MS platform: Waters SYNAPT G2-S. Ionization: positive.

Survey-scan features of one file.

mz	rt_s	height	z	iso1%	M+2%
180.102	55	1.9e3	-	-	-
223.021	55	1.9e3	-	-	-
195.026	55	1.4e3	-	-	-
341.048	55	1.4e3	-	-	-
125.023	55	1.2e3	-	-	-
230.047	55	6.8e2	-	-	-
229.118	56	7.9e3	-	-	-
187.108	56	6.8e3	-	-	-
256.093	56	6.7e3	-	-	-
297.058	56	6.3e3	-	-	-
293.122	56	4.9e3	-	-	-
269.111	56	3.9e3	-	-	-
169.098	56	3.6e3	-	-	-
124.076	56	3.5e3	-	-	-
183.113	56	3.0e3	-	-	-
113.024	56	2.7e3	-	-	-
158.081	56	2.7e3	-	-	-
145.050	56	2.3e3	-	-	-
242.065	56	2.2e3	-	-	-
430.170	56	2.1e3	-	-	-
185.093	56	2.1e3	-	-	-
211.108	56	2.0e3	-	-	-
141.103	56	1.8e3	-	-	-
416.154	56	1.4e3	-	-	-
247.130	56	1.3e3	-	-	-
310.100	56	1.2e3	-	-	-
270.109	56	1.2e3	-	-	-
319.100	56	8.2e2	-	-	-
506.187	56	5.1e2	-	-	-
421.084	57	5.2e3	-	-	-
286.140	57	3.5e3	-	-	-
278.124	57	3.5e3	-	-	-
221.092	57	3.4e3	-	-	-
370.074	57	2.7e3	-	-	-
483.085	57	2.4e3	-	-	-
259.075	57	2.3e3	-	-	-
242.158	57	2.1e3	-	-	-
621.142	57	2.0e3	1	19	-
188.092	57	1.9e3	-	-	-
605.168	57	1.8e3	-	-	-
228.086	57	1.4e3	-	-	-
225.086	57	1.2e3	-	-	-
465.074	57	1.2e3	-	-	-
208.082	57	1.2e3	-	-	-
180.066	57	1.1e3	-	-	-
355.063	57	1.1e3	-	-	-
600.215	57	9.6e2	-	-	-
224.103	57	7.1e2	-	-	-
327.068	57	6.6e2	-	-	-
198.124	57	6.2e2	-	-	-
165.103	57	6.1e2	-	-	-
245.161	58	6.5e3	-	-	-
128.071	58	5.2e3	-	-	-
304.103	58	4.9e3	-	-	-
370.172	58	2.7e3	-	-	-
226.119	58	2.4e3	-	-	-
139.051	58	1.7e3	-	-	-
242.114	58	1.2e3	-	-	-
317.171	58	1.1e3	-	-	-
515.208	58	8.3e2	-	-	-
381.081	58	7.7e2	-	-	-
234.042	58	6.7e2	-	-	-
369.042	58	5.1e2	-	-	-
241.130	58	4.7e2	-	-	-
283.140	59	7.0e3	-	-	-
291.105	59	4.0e3	-	-	-
142.050	59	3.2e3	-	-	-
198.075	59	2.7e3	-	-	-
143.082	59	1.5e3	-	-	-
196.097	59	1.5e3	-	-	-
261.054	59	1.4e3	-	-	-
178.098	59	1.4e3	-	-	-
184.061	59	1.4e3	-	-	-
243.043	59	8.0e2	-	-	-
266.070	59	7.3e2	-	-	-
389.166	59	6.3e2	-	-	-
159.066	59	5.6e2	-	-	-
122.061	60	6.5e3	-	-	-
185.092	60	5.2e3	-	-	-
303.113	60	4.7e3	-	-	-
215.139	60	4.3e3	-	-	-
168.029	60	4.0e3	-	-	-
383.070	60	3.5e3	-	-	-
167.082	60	3.2e3	-	-	-
442.097	60	2.8e3	-	-	-
399.044	60	2.8e3	-	-	-
149.071	60	2.4e3	-	-	-
194.081	60	2.4e3	-	-	-
347.156	60	1.8e3	-	-	-
270.095	60	1.5e3	-	-	-
166.072	60	1.4e3	-	-	-
230.103	60	1.3e3	-	-	-
371.058	60	1.2e3	-	-	-
610.198	60	9.0e2	-	-	-
241.120	60	6.5e2	-	-	-
104.071	61	3.0e3	-	-	-
259.165	61	2.9e3	-	-	-
244.154	61	2.7e3	-	-	-
343.063	61	2.0e3	-	-	-
359.037	61	2.0e3	-	-	-
